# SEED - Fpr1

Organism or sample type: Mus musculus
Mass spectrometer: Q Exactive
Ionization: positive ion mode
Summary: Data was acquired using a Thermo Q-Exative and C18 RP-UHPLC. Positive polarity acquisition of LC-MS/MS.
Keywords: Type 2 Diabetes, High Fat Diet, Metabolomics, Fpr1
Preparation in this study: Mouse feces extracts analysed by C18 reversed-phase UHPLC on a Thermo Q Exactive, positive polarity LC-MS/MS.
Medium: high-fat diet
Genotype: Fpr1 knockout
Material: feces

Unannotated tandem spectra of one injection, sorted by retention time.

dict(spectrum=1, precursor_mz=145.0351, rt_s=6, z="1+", ms2={122.0191: 6235, 121.9661: 1501, 120.9807: 814, 102.9702: 2173, 97.0076: 463, 85.9631: 257, 84.9597: 10000, 62.9294: 257, 56.9652: 371})

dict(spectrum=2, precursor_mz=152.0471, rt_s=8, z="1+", ms2={152.0472: 10000, 146.0298: 230, 130.0169: 205, 129.9788: 1130, 129.0200: 414, 128.0195: 1215, 118.0347: 226, 113.9637: 479, 111.9682: 2253, 105.0031: 235, 100.0242: 640, 97.0087: 199, 88.9523: 455, 88.0230: 193, 84.9601: 730, 70.9421: 1183, 59.0734: 2917, 58.0656: 2273})

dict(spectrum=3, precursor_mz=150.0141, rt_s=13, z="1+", ms2={150.0141: 1506, 146.0298: 1636, 132.0035: 419, 130.9665: 306, 128.0192: 10000, 125.9610: 316, 123.0138: 453, 122.0192: 1605, 118.0348: 1649, 110.0086: 1292, 107.9502: 254, 105.0032: 2347, 100.0242: 5425, 99.0032: 499, 86.9927: 1390, 82.0138: 1163, 68.9824: 806})

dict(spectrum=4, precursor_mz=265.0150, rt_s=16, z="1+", ms2={241.9993: 677, 219.9847: 1283, 218.9836: 10000, 200.9728: 1400, 190.9886: 1029, 144.0477: 598, 122.0712: 2483, 82.9449: 202})

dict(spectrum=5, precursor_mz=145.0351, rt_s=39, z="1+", ms2={122.0192: 8257, 121.9661: 933, 120.9809: 756, 102.9702: 2133, 97.0075: 595, 86.0965: 209, 85.9630: 211, 84.9598: 10000, 72.0810: 646, 56.9653: 399})

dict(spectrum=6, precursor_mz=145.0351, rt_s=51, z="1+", ms2={122.0191: 7974, 121.9661: 842, 120.9808: 773, 118.0650: 202, 102.9702: 2047, 97.0075: 499, 86.0964: 1641, 85.9630: 231, 84.9597: 10000, 72.0809: 352, 56.9652: 338})

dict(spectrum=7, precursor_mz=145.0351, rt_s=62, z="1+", ms2={122.0192: 7725, 121.9661: 916, 120.9807: 866, 102.9702: 2191, 97.0075: 524, 85.9632: 257, 84.9598: 10000, 72.0811: 279, 56.9652: 349})

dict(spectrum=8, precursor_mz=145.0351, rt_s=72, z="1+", ms2={122.0192: 8706, 121.9661: 1067, 120.9807: 882, 102.9702: 2108, 97.0075: 583, 85.9631: 211, 84.9597: 10000, 72.0810: 268, 56.9652: 363})

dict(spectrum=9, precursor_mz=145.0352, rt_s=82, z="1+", ms2={122.0193: 8672, 121.9662: 1030, 120.9808: 892, 102.9703: 2308, 97.0076: 556, 85.9631: 268, 84.9598: 10000, 56.9653: 368})

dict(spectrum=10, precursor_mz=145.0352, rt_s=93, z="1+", ms2={122.0192: 8848, 121.9662: 1094, 120.9808: 907, 104.0087: 220, 102.9702: 2086, 97.0076: 577, 85.9632: 266, 84.9598: 10000, 56.9653: 317})

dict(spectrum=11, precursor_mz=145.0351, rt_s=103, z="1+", ms2={122.0192: 8462, 121.9661: 1041, 120.9808: 900, 102.9702: 2072, 97.0076: 649, 85.9631: 291, 84.9598: 10000, 56.9652: 390})

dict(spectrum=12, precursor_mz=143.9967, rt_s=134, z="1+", ms2={122.0192: 2812, 121.9661: 632, 120.9807: 728, 120.0235: 931, 102.9702: 2112, 97.0077: 404, 88.0231: 2749, 84.9598: 10000, 79.0180: 5376, 70.0128: 762, 56.9652: 670})

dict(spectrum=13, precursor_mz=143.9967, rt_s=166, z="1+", ms2={122.0192: 2009, 121.9661: 645, 120.9808: 382, 120.0236: 583, 102.9702: 1002, 97.0077: 232, 88.0232: 4734, 84.9598: 4878, 79.0180: 10000, 70.0128: 1501, 56.9652: 826})

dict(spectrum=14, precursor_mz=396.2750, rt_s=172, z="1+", ms2={396.2747: 10000, 378.2633: 971, 371.6851: 739, 312.6947: 895, 247.9393: 762, 232.1378: 782, 207.0102: 705, 187.1094: 837, 177.0632: 785, 120.0809: 1682, 119.1265: 663, 112.9510: 726, 107.0492: 803, 86.0966: 1851, 84.0808: 1400, 70.0655: 1704, 65.0221: 793})

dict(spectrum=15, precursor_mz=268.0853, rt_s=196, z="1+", ms2={263.0796: 4133, 245.0696: 10000, 227.0592: 4021, 219.9300: 310, 209.1319: 383, 187.1128: 320, 161.1311: 322, 137.0700: 289, 137.0599: 482, 136.0616: 371, 133.1014: 345, 121.1014: 315, 93.0701: 409, 84.0133: 268, 79.0542: 335})

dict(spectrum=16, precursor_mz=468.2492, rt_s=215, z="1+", ms2={468.2483: 2925, 345.1772: 1156, 344.1728: 10000, 343.1650: 1591, 287.0877: 255, 285.1585: 1031, 156.0765: 385, 140.0682: 6421, 110.0712: 244})

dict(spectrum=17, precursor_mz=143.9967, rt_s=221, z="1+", ms2={122.0192: 1162, 121.9661: 710, 120.0235: 241, 102.9702: 399, 88.0232: 4668, 84.9598: 1954, 79.0180: 10000, 70.0128: 1748, 56.9652: 822})

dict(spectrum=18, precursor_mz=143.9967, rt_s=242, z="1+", ms2={122.0192: 967, 121.9661: 868, 102.9702: 316, 88.0232: 4731, 84.9598: 1499, 79.0180: 10000, 70.0128: 1759, 56.9652: 901})

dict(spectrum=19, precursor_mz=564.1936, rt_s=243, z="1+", ms2={541.1760: 1722, 535.3628: 428, 524.1736: 632, 523.1682: 6572, 444.2151: 671, 443.2104: 10000, 431.3122: 564, 426.2030: 1399, 425.1990: 9688, 413.2944: 668, 412.2859: 1729, 408.1974: 394, 407.1872: 2900, 337.2514: 432, 149.9753: 445, 140.0680: 713})

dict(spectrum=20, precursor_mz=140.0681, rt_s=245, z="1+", ms2={140.0682: 10000, 116.9722: 295, 116.9651: 561, 116.0018: 261, 114.0889: 596, 98.9842: 159, 97.9914: 418, 74.0967: 6162, 56.9653: 7139})

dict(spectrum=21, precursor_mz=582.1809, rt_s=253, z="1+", ms2={541.1564: 1353, 461.1959: 518, 444.1907: 1478, 443.1879: 10000, 442.1891: 389, 426.1814: 210, 425.1777: 2688, 423.1625: 1086, 407.1659: 338})

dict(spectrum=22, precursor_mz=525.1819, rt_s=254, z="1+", ms2={525.1824: 3093, 476.6975: 257, 476.1982: 811, 463.2359: 274, 446.2301: 1405, 445.2270: 10000, 428.2185: 1097, 427.2157: 6724, 409.2041: 1528, 134.0452: 226})

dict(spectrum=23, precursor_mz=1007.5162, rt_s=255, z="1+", ms2={551.4640: 518, 479.9292: 645, 425.3088: 670, 424.3065: 9087, 389.2723: 530, 372.2636: 1984, 371.2577: 10000, 353.2471: 4502, 335.2363: 765, 87.9286: 427})

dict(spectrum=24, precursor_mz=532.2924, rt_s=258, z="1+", ms2={490.3870: 425, 444.5223: 209, 435.2492: 1841, 417.2382: 6416, 417.1955: 303, 413.2676: 344, 381.1598: 202, 357.2789: 209, 356.2657: 306, 355.2628: 436, 142.9385: 10000, 125.0953: 243, 119.0854: 214, 109.1008: 224, 95.0854: 229, 81.0700: 365})

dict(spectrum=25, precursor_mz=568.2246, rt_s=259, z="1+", ms2={568.2223: 201, 546.2112: 259, 545.2087: 1915, 528.2015: 1169, 527.1981: 10000, 510.1922: 228, 509.1873: 1644, 491.1766: 595, 465.2523: 507, 448.2455: 520, 447.2414: 4397, 430.2340: 745, 429.2308: 5830, 412.2240: 898, 411.2203: 7510, 394.2114: 457, 393.2097: 3132})

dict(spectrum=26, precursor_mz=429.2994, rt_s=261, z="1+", ms2={429.3026: 10000, 411.2893: 4810, 393.2797: 1786, 368.1901: 687, 330.2071: 1056, 253.1949: 970, 197.1320: 762, 159.1173: 1127, 157.1015: 794, 145.1015: 1123, 123.0805: 706, 123.0551: 1190, 119.0857: 632, 109.1010: 717, 107.0854: 817, 95.0856: 1719, 93.0700: 685, 81.0699: 953})

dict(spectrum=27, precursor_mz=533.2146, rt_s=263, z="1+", ms2={533.2176: 829, 435.2491: 1146, 417.2380: 1180, 142.9385: 10000})

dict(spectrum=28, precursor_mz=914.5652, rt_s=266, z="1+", ms2={768.0115: 414, 686.1301: 384, 432.6663: 302, 408.3132: 378, 374.2771: 1459, 373.2733: 10000, 361.8768: 332, 356.2688: 325, 355.2629: 5396, 337.2537: 321, 247.1683: 381, 72.9848: 276, 67.9694: 259, 64.9961: 252})

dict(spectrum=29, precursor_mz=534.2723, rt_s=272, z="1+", ms2={493.2455: 402, 488.2668: 331, 466.2560: 1166, 465.2521: 10000, 448.2433: 880, 447.2416: 6182, 429.2303: 1666, 411.2214: 1144, 362.2322: 3152, 344.2223: 597, 140.0686: 448})

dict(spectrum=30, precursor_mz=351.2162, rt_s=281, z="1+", ms2={351.2132: 5674, 306.2134: 928, 305.2110: 10000, 287.2002: 3794, 269.1891: 820, 259.2057: 3103, 231.2109: 892, 229.1953: 1803, 211.1472: 912, 153.0914: 690, 149.1321: 2788, 135.1167: 3049, 125.0964: 1648, 121.1010: 1780, 107.0857: 969, 95.0854: 1866, 90.9769: 997, 81.0698: 781})

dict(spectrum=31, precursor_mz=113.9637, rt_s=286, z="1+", ms2={113.9637: 379, 108.9584: 206, 100.0241: 394, 96.0807: 510, 91.0011: 570, 90.9477: 845, 80.0345: 1930, 72.9374: 1952, 71.0294: 10000, 70.0654: 245, 62.0242: 432})

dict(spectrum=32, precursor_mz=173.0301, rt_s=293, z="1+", ms2={150.0143: 10000, 149.9405: 550, 148.9773: 593, 132.0036: 2133, 131.9299: 226, 130.9666: 342, 130.0392: 559, 125.9611: 247, 122.0192: 5503, 107.9505: 264, 99.0032: 1147, 97.0076: 267, 87.0441: 2065, 72.0812: 239})

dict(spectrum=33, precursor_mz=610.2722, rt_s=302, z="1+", ms2={587.2581: 439, 570.2399: 315, 569.2477: 3799, 563.9103: 299, 490.2869: 446, 489.2885: 1901, 472.2822: 1703, 471.2782: 10000, 453.2625: 2061, 435.2545: 453, 400.3512: 266, 375.3609: 262, 140.0670: 240, 62.9655: 203})

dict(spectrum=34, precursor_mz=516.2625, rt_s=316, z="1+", ms2={493.2450: 1014, 465.2517: 6890, 448.2413: 748, 447.2410: 10000, 429.2312: 1816, 351.4149: 436, 251.2522: 413, 161.1317: 450, 140.9135: 416, 140.0682: 557, 74.0194: 438, 59.0493: 391, 53.9088: 355})

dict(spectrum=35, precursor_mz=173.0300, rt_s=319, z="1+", ms2={173.0300: 327, 150.0142: 10000, 149.9404: 1121, 148.9772: 766, 147.0388: 397, 132.0035: 2064, 131.9296: 531, 130.9662: 424, 130.0393: 414, 122.0192: 5654, 99.0032: 1107, 90.9032: 415, 87.0441: 2375, 72.0811: 294})

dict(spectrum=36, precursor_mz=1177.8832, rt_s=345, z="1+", ms2={375.2893: 575, 358.2821: 1001, 357.2788: 10000, 339.2683: 1124, 321.2570: 382, 247.1691: 320, 243.2104: 308, 229.1947: 246, 221.1536: 374, 215.1794: 516, 195.1377: 419, 189.1636: 268, 175.1481: 319, 161.1323: 299, 149.1325: 288, 147.1167: 240, 135.1167: 388, 81.0700: 285})

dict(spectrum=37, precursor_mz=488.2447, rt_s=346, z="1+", ms2={466.2167: 510, 465.2157: 3875, 448.2055: 907, 447.2049: 6509, 446.2067: 9468, 446.1472: 448, 445.1971: 964, 430.2112: 1327, 429.2072: 7021, 428.1977: 449, 427.1867: 1805, 426.1793: 1188, 412.2001: 1400, 411.1981: 10000, 409.1819: 1261, 389.1626: 427, 355.1549: 318, 96.9217: 435})

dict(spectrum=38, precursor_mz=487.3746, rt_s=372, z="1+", ms2={487.3789: 10000, 419.1784: 1584, 401.1691: 1057, 294.3510: 484, 255.9441: 594, 148.8082: 429, 90.9768: 897, 60.8932: 417})

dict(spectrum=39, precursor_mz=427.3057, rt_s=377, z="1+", ms2={338.8890: 1191, 304.0301: 1128, 275.1582: 1198, 235.8459: 1231, 149.0963: 1607, 115.0367: 10000, 55.9471: 945})

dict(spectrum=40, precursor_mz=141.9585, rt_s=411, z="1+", ms2={131.9741: 218, 118.9675: 218, 113.9637: 484, 97.0285: 225, 88.0232: 5166, 79.0180: 10000, 70.0128: 1584, 56.9652: 923})

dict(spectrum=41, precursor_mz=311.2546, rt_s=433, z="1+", ms2={311.2550: 10000, 290.1280: 479, 270.3159: 555, 264.9165: 450, 156.0773: 897, 156.0127: 470, 135.8599: 536, 123.9421: 443, 107.9670: 2512, 90.9765: 1808, 80.9481: 681, 57.0705: 443})

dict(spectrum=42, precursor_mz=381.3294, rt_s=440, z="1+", ms2={381.3298: 10000, 341.1804: 406, 174.9524: 408, 145.0429: 1749, 129.0477: 1716, 107.9670: 351, 90.9764: 453, 80.9478: 626, 78.1106: 319})

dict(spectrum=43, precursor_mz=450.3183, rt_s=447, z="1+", ms2={450.3202: 9756, 431.3503: 1174, 360.3242: 4336, 169.0262: 953, 153.0554: 1046, 152.0783: 2817, 151.0755: 10000, 95.0853: 663, 90.9765: 1412, 80.9479: 750, 64.9245: 567, 50.9303: 528, 50.0765: 493})

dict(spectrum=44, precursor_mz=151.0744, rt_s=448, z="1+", ms2={151.0753: 1517, 138.9800: 1124, 133.9744: 1261, 131.9742: 1700, 128.0194: 785, 115.9639: 2172, 113.9637: 3037, 111.0202: 2576, 110.0198: 709, 100.0242: 432, 99.0134: 706, 98.0137: 602, 97.0095: 6284, 96.0093: 903, 88.0042: 10000, 87.0041: 9531, 78.9989: 526, 77.9988: 1096})

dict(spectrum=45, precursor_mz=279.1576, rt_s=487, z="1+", ms2={279.1553: 388, 150.0273: 334, 149.0233: 10000, 140.0683: 470, 107.9667: 309, 90.9765: 3005, 80.9479: 1970, 57.0703: 827})

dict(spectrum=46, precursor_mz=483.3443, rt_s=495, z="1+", ms2={483.3398: 10000, 452.2990: 619, 425.3848: 440, 184.8888: 1000, 165.8042: 575, 146.1546: 436, 133.0860: 486, 89.0594: 1027})

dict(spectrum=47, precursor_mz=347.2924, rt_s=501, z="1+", ms2={347.2924: 10000, 225.8265: 513, 184.8888: 2150, 178.8056: 419, 154.8470: 518, 140.0680: 623, 132.8227: 435, 90.9765: 4663, 82.0851: 410, 80.9479: 1682})

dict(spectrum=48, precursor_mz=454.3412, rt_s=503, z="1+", ms2={454.3411: 10000, 431.2169: 177, 321.8704: 153, 305.2805: 1009, 277.2316: 167, 172.0494: 1506, 168.0189: 156, 141.9633: 204, 136.9600: 183, 90.9765: 268, 82.9447: 191, 80.9477: 168, 57.0418: 130})

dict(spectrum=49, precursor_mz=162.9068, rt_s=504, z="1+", ms2={116.0707: 1937, 113.9632: 3061, 105.0333: 10000})

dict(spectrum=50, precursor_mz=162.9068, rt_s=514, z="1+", ms2={116.0705: 4230, 105.9395: 1792, 105.0337: 10000, 90.9765: 2264, 60.9889: 1826})

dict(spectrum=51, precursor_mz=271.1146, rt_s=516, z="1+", ms2={271.1148: 10000, 185.8893: 739, 184.8893: 4844, 174.8734: 485, 135.0029: 854, 97.1019: 511, 90.9768: 505, 82.8811: 570, 57.0702: 391, 52.9453: 372})

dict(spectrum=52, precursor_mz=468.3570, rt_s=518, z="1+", ms2={468.3570: 10000, 305.2797: 826, 229.7578: 84, 186.0652: 1029, 184.8888: 326, 148.1016: 86, 90.9767: 95, 89.0600: 161, 80.9478: 171})

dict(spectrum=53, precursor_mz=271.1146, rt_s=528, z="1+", ms2={271.1148: 10000, 230.1398: 794, 185.8885: 773, 184.8893: 5708, 162.9982: 508, 135.0029: 782, 111.1285: 346, 57.0706: 301})

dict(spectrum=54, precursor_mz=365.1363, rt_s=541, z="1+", ms2={365.1356: 3469, 262.2828: 514, 184.8890: 10000, 129.9877: 559, 90.9767: 1975, 80.9479: 801, 73.0288: 414})

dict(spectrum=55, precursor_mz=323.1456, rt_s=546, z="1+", ms2={323.1459: 10000, 320.1615: 377, 251.1254: 1477, 186.8877: 739, 184.8875: 462, 94.9560: 296, 87.0441: 490, 71.9650: 288})

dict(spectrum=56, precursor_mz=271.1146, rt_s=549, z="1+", ms2={271.1152: 10000, 254.1401: 307, 230.1406: 561, 225.1087: 568, 222.1185: 293, 185.8890: 522, 184.8886: 5801, 148.0873: 328, 135.0025: 1736, 124.0866: 392, 90.9767: 310, 87.0435: 288, 80.0058: 269, 68.9087: 253})

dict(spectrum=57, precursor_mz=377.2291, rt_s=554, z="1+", ms2={156.1384: 7178, 82.9450: 779, 64.9779: 565, 57.0704: 10000})

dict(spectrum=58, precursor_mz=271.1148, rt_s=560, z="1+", ms2={271.1150: 10000, 238.2828: 282, 230.1396: 388, 189.1122: 294, 184.8887: 3821, 180.0510: 341, 162.9977: 516, 135.0027: 2378, 120.9027: 291, 90.9770: 362, 53.0294: 237, 52.9483: 246})

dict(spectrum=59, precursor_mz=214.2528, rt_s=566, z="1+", ms2={214.2524: 10000, 85.0890: 351})

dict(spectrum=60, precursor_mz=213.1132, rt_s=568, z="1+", ms2={213.1132: 10000, 195.1309: 265, 178.0959: 243, 145.0431: 555, 129.0479: 482, 105.0524: 218, 97.1014: 238, 97.0647: 246, 88.0759: 306})
